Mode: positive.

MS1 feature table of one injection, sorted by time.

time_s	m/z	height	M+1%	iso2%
475	130.970	4.8e1	-	-
475	182.985	3.2e1	-	-
476	641.246	4.5e1	-	-
476	115.966	2.0e1	-	-
477	487.290	4.1e1	-	-
477	130.967	3.3e1	-	-
477	1223.582	2.9e1	-	-
477	249.063	2.7e1	-	-
477	609.311	2.4e1	-	-
477	738.161	1.6e1	-	-
477	1191.631	1.2e1	-	-
477	608.319	3.4e1	-	-
477	637.245	2.9e1	-	-
477	273.226	2.9e1	-	-
477	486.301	1.7e1	-	-
477	698.289	1.6e1	-	-
477	616.370	1.5e1	-	-
478	299.243	6.3e1	-	-
478	565.303	4.3e1	-	-
478	511.262	3.3e1	-	-
478	547.297	6.8e1	-	-
478	514.280	2.3e1	-	-
478	566.317	1.9e1	-	-
478	169.981	1.5e1	-	-
479	115.970	1.4e1	-	-
480	185.992	1.2e1	-	-
480	111.983	1.5e1	-	-
480	130.015	1.2e1	-	-
481	241.890	1.8e1	-	-
481	236.944	1.3e1	-	-
481	142.965	1.2e1	-	-
481	186.960	4.0e1	-	-
482	130.967	4.6e1	-	-
483	679.265	1.8e1	-	-
483	156.979	1.3e1	-	-
485	301.255	4.1e1	-	-
485	557.169	3.0e1	-	-
485	576.159	1.9e1	-	-
485	567.310	1.6e1	-	-
485	201.013	2.5e1	-	-
485	158.004	2.3e1	-	-
485	102.091	2.0e1	-	-
487	143.963	1.4e1	-	-
488	130.008	1.2e1	-	-
490	241.888	1.8e1	-	-
491	201.008	2.4e1	-	-
492	128.954	5.1e1	-	-
492	130.970	4.6e1	-	-
492	100.013	1.2e1	-	-
493	114.975	1.1e1	-	-
495	115.969	2.9e1	-	-
495	102.093	2.5e1	-	-
496	110.019	3.3e1	-	-
496	102.030	1.1e1	-	-
497	175.148	1.1e1	-	-
497	114.969	1.1e1	-	-
497	228.199	5.3e1	-	-
498	113.019	1.2e1	-	-
498	130.005	1.2e1	-	-
500	111.519	1.8e1	-	-
500	145.933	1.5e1	-	-
500	111.981	1.7e1	-	-
501	169.979	1.7e1	-	-
501	159.967	1.5e1	-	-
501	112.960	1.5e1	-	-
502	139.991	2.1e1	-	-
502	158.004	2.0e1	-	-
502	185.987	2.0e1	-	-
502	130.969	5.5e1	-	-
502	186.960	4.8e1	-	-
502	143.961	1.8e1	-	-
503	140.996	1.3e1	-	-
504	201.008	2.5e1	-	-
506	115.972	1.8e1	-	-
507	600.332	1.3e1	-	-
508	497.318	3.4e1	41	-
508	111.987	2.2e1	-	-
508	102.095	1.8e1	-	-
509	201.012	2.6e1	-	-
510	158.005	1.8e1	-	-
510	111.521	1.6e1	-	-
511	113.061	1.2e1	-	-
511	185.988	1.3e1	-	-
512	142.962	1.1e1	-	-
513	139.987	2.8e1	-	-
513	117.938	1.1e1	-	-
513	159.969	1.9e1	-	-
514	154.998	3.4e1	-	-
514	111.517	1.3e1	-	-
515	143.964	1.7e1	-	-
516	130.969	4.9e1	-	-
516	110.019	3.4e1	-	-
516	155.003	3.3e1	-	-
516	111.987	2.2e1	-	-
516	497.308	1.6e1	-	-
516	140.994	1.3e1	-	-
517	158.004	2.0e1	-	-
517	112.962	1.6e1	-	-
518	201.015	2.5e1	-	-
520	169.980	2.2e1	-	-
